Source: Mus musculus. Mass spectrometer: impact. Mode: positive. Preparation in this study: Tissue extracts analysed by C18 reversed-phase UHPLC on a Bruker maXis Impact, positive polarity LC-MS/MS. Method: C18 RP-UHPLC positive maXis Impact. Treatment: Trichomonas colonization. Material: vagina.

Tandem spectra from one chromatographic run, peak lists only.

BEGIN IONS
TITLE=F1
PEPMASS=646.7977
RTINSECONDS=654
117.0894 63
226.9554 48
233.1770 43
351.2278 68
380.2519 41
389.2541 59
409.2696 100
438.2934 81
438.7946 42
447.2957 79
467.3133 73
496.3365 39
505.3373 93
525.3531 52
563.3835 78
621.4242 72
628.7675 65
END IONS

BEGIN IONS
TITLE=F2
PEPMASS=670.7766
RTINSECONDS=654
90.9779 1
129.9883 1
158.9652 3
197.9776 2
226.9536 9
265.9642 7
362.9290 2
647.4303 2
647.7764 3
648.1149 93
648.2164 2
648.3147 2
648.4479 100
648.5828 1
648.7842 68
649.0497 1
649.1180 27
649.4499 8
649.7905 3
650.1182 1
667.4646 2
667.6992 1
667.9625 2
668.1983 2
END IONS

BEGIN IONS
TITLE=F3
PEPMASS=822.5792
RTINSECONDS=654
158.9671 4
216.9256 3
226.9535 9
265.9649 5
362.9354 4
438.2941 3
525.3629 2
554.3789 4
818.9006 6
819.2242 11
819.5605 8
819.8918 5
820.2276 5
822.5764 100
END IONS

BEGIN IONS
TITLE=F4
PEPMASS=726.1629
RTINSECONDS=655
158.9655 25
216.9259 14
218.9217 7
226.9546 32
265.9613 7
352.9014 7
419.2480 7
648.1116 18
648.4541 11
661.4858 21
662.4971 8
702.4802 9
711.7310 10
712.2208 7
722.9709 8
723.4717 9
723.9647 8
726.1623 100
END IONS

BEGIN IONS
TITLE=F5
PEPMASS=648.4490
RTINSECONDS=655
409.2717 1
438.2924 1
447.2968 1
621.4271 1
648.4489 100
END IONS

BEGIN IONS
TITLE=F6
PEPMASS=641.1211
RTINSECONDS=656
117.0928 33
129.9902 12
175.1333 18
226.9548 12
233.1764 15
313.2023 20
322.2081 13
342.2245 14
351.2270 26
351.7331 12
371.2441 16
380.2499 39
380.7475 27
389.2550 43
409.2731 65
409.7745 18
438.2923 58
438.7954 22
447.2975 50
466.3050 12
467.3160 43
467.8154 21
468.3092 12
496.3362 40
496.8320 22
505.3402 20
525.3577 32
545.3751 13
563.3843 15
583.3919 13
621.4284 16
638.0985 71
638.4353 100
638.7675 54
639.0969 15
639.4428 15
END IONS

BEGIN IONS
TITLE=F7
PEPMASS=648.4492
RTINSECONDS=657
447.2969 1
505.3413 1
648.4492 100
END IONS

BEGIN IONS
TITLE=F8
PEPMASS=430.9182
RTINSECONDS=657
90.9778 68
158.9659 100
159.9689 4
226.9536 42
429.3259 11
END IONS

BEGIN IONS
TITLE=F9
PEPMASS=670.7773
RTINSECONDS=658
158.9678 1
226.9528 4
265.9661 3
647.7792 1
647.9961 1
648.1152 83
648.2608 1
648.3436 1
648.4496 100
648.7839 64
649.0157 1
649.1187 28
649.4512 10
649.7878 2
667.4469 1
667.6979 2
667.8008 2
667.9527 2
668.1981 1
668.4557 1
END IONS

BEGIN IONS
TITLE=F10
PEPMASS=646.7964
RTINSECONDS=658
117.0920 32
313.2029 48
331.2119 38
351.2280 36
371.2447 32
380.2501 48
389.2550 66
409.2736 100
409.7728 43
438.2910 88
438.7902 46
447.2975 92
448.2990 29
467.3126 86
467.8139 40
496.3336 61
505.3395 81
563.3839 68
621.4225 71
622.4269 44
END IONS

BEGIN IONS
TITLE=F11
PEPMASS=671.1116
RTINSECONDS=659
129.9896 1
158.9651 2
226.9539 4
265.9647 3
648.1147 90
648.4490 100
648.7824 65
649.1180 30
649.4512 10
649.7873 3
667.4556 1
667.6944 1
667.7927 2
668.1356 1
668.4753 1
END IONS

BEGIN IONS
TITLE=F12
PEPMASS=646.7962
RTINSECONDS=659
117.0914 29
175.1338 45
186.1260 42
331.2099 29
351.2306 38
371.2418 25
380.2518 52
389.2529 56
409.2736 62
409.7722 25
438.2929 76
447.2974 100
448.2974 23
467.3114 53
467.8178 28
496.3323 43
505.3387 80
525.3544 33
563.3812 62
621.4242 83
622.4250 26
END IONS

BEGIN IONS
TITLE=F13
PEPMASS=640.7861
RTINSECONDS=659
117.0918 37
157.1042 19
175.1333 34
186.1260 27
233.1778 25
265.9637 29
313.2021 32
331.2120 43
342.2240 33
351.2292 44
351.7318 20
371.2423 31
380.2522 67
380.7463 23
389.2551 62
400.2629 19
409.2701 86
409.7748 53
429.2857 18
438.2932 100
438.7953 54
439.2972 19
447.2965 80
467.3129 81
467.8179 36
496.3374 75
496.8390 36
505.3398 47
525.3576 59
525.8591 25
554.3741 28
563.3807 20
621.4211 18
638.1009 19
638.4311 38
638.7651 24
END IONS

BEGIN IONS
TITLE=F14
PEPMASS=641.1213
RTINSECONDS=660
81.0317 18
117.0912 45
157.1058 46
175.1347 32
186.1261 40
226.9538 18
313.2010 46
331.2115 29
342.2261 28
351.2296 52
371.2425 29
380.2506 82
380.7527 28
389.2558 74
400.2680 18
409.2733 92
409.7740 56
410.2722 18
429.2859 22
438.2941 100
438.7935 42
447.2954 87
467.3114 98
467.8131 34
496.3335 61
496.8340 54
503.3249 22
505.3398 56
525.3546 44
554.3793 23
554.8782 20
563.3813 36
583.3965 17
621.4217 32
622.4295 20
638.4374 33
END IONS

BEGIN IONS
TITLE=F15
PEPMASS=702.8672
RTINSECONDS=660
90.9767 9
129.9901 4
158.9657 22
197.9757 2
216.9283 1
226.9536 100
227.9585 3
228.9624 1
265.9635 4
294.9422 6
362.9296 14
363.9248 2
419.2527 2
430.9189 4
498.9024 2
499.3868 2
648.0255 2
648.1118 29
648.1950 2
648.3647 2
648.4502 28
648.7847 20
649.1202 10
649.4537 2
700.4664 5
700.7219 2
700.9757 2
701.2218 3
END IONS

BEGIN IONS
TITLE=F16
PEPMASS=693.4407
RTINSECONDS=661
90.9781 5
158.9662 10
216.9231 17
218.9205 5
226.9529 37
265.9645 6
352.9008 7
362.9357 3
420.8849 3
648.0221 3
648.1158 83
648.2047 3
648.3156 2
648.4506 100
648.6918 2
648.7837 43
649.1198 28
649.4543 10
649.7875 2
667.1045 2
667.4581 2
667.7971 6
668.1385 5
672.7896 2
678.4520 2
689.9567 3
690.4944 15
690.9915 5
691.1138 2
691.4710 32
691.8041 29
END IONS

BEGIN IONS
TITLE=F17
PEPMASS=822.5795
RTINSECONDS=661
90.9756 2
158.9653 6
216.9232 6
218.9209 2
226.9537 16
243.9463 2
265.9617 8
294.9435 2
362.9271 5
401.9458 2
430.9206 2
648.4431 3
648.7829 2
785.5609 3
786.0561 2
804.8748 2
818.8678 2
819.2246 8
819.5591 7
819.9016 4
822.5750 100
END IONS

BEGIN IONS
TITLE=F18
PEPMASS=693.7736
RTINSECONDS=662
90.9766 7
129.9895 5
158.9660 16
216.9250 25
218.9233 6
226.9543 48
265.9650 12
352.9034 5
354.8963 3
648.1140 79
648.4474 100
648.7132 4
648.7841 51
649.1176 22
649.4508 7
649.6453 3
649.7806 6
667.4711 8
667.7903 9
668.1344 10
668.4697 4
678.7134 3
690.2109 3
690.4545 4
690.4980 6
691.0001 11
691.4675 51
691.8011 43
691.9930 3
692.1370 46
END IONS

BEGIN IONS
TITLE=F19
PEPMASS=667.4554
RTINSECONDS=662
90.9773 3
129.9871 2
158.9662 5
226.9535 16
265.9641 3
647.9608 1
648.0273 2
648.1147 100
648.4484 97
648.5308 1
648.7828 59
649.1169 23
649.4533 6
664.4688 4
665.4789 1
667.4613 25
END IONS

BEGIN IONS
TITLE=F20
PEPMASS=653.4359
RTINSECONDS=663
90.9780 8
107.9682 6
129.9918 6
158.9644 36
216.9244 7
226.9543 57
227.9556 5
243.9439 15
337.1082 11
628.7697 5
629.1108 8
648.4460 8
648.7915 7
649.1235 17
649.4522 26
649.7858 100
650.1248 45
650.4560 34
651.4102 7
653.4396 34
END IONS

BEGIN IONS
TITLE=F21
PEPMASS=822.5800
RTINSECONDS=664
158.9642 2
216.9276 3
226.9531 27
243.9466 4
265.9621 8
294.9397 4
333.9587 2
362.9272 5
430.9180 4
786.0548 4
818.8954 3
819.2300 4
819.5516 4
820.5595 3
820.6497 2
822.5773 100
END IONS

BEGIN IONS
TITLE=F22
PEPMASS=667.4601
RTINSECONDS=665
90.9767 4
129.9875 2
158.9651 8
226.9531 15
265.9676 2
362.9254 1
380.2476 1
438.7948 1
467.8150 1
496.3371 1
563.3830 1
622.0283 1
647.9965 1
648.1135 54
648.3517 2
648.4474 54
648.7827 33
649.1147 15
649.4548 3
664.1839 1
664.4770 5
664.6005 1
665.4740 2
665.5502 1
665.6145 1
667.4608 100
END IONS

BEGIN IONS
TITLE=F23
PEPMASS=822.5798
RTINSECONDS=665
129.9870 2
158.9653 7
216.9223 3
218.9226 4
226.9541 21
243.9472 3
265.9649 9
362.9295 4
420.8874 2
430.9215 3
496.3311 3
498.9110 3
818.8970 3
822.5774 100
END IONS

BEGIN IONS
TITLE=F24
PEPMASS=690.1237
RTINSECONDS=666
90.9773 5
129.9843 5
158.9633 20
216.9269 26
226.9535 32
265.9660 13
282.9558 4
352.9010 9
362.9291 5
420.8950 5
648.1122 32
648.4525 49
648.7852 21
649.1155 10
666.7877 9
667.1263 9
667.4590 100
667.6424 4
667.7953 98
668.1335 51
668.4668 19
668.7991 8
686.8027 4
687.4653 5
687.5266 7
END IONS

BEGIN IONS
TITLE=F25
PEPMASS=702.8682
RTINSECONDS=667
90.9772 6
129.9883 4
158.9657 22
197.9809 3
226.9530 100
227.9591 3
228.9597 2
265.9630 9
294.9421 4
362.9288 17
430.9164 9
498.9081 1
631.4730 2
648.1115 7
648.4488 9
648.7792 4
649.1157 3
667.4492 2
667.7990 2
668.1406 3
682.1359 2
682.4716 2
700.7241 2
700.9686 2
701.1325 2
END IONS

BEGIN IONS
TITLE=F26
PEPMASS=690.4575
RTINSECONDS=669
90.9782 2
158.9653 5
216.9245 9
218.9269 1
226.9522 16
227.9579 1
265.9637 2
352.8971 1
362.9289 2
420.8854 1
640.4218 1
648.1013 3
648.4371 3
648.7838 3
666.7871 2
667.1257 2
667.4604 88
667.6818 2
667.7949 100
667.9148 2
667.9697 2
668.1289 65
668.2180 1
668.4669 32
668.7988 13
669.1335 4
669.4687 2
670.2487 1
690.4622 1
END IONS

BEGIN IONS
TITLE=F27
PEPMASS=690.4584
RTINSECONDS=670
90.9785 1
158.9643 2
216.9236 6
226.9540 11
265.9676 3
362.9268 1
648.1130 2
648.4563 1
666.7881 2
667.1249 2
667.3003 1
667.4611 78
667.6345 1
667.7973 100
668.1306 60
668.3822 1
668.4637 30
668.7987 9
669.1342 3
669.4679 1
END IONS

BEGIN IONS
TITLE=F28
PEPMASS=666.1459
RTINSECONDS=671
158.9655 43
175.1336 13
226.9532 100
351.2268 14
380.2466 14
389.2543 17
409.2735 25
409.7730 16
438.2926 20
438.7976 18
447.2990 22
467.3131 19
467.8160 15
496.3401 25
505.3409 17
563.3818 16
621.4208 19
648.1118 23
648.4517 24
662.5865 22
662.7925 13
663.4680 60
663.5852 16
664.4751 30
END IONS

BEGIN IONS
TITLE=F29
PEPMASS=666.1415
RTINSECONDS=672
158.9651 42
226.9525 100
351.2259 16
380.2485 24
389.2513 19
409.2715 20
438.2902 34
438.7956 20
447.2945 43
448.2995 15
467.3141 32
496.8347 15
505.3383 25
563.3797 28
564.3823 15
583.4008 17
621.4291 17
648.1111 14
662.5798 17
663.4684 92
664.4677 37
END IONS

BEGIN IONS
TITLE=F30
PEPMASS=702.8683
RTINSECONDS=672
90.9759 6
129.9898 4
158.9655 22
226.9534 100
227.9560 5
265.9641 8
294.9438 3
362.9280 16
417.2406 2
419.2568 1
430.9138 3
667.4095 2
667.4576 7
667.7910 8
668.1365 4
668.4594 3
677.7952 2
682.1452 2
682.4681 5
682.8089 3
685.7947 2
699.9758 2
700.8150 2
END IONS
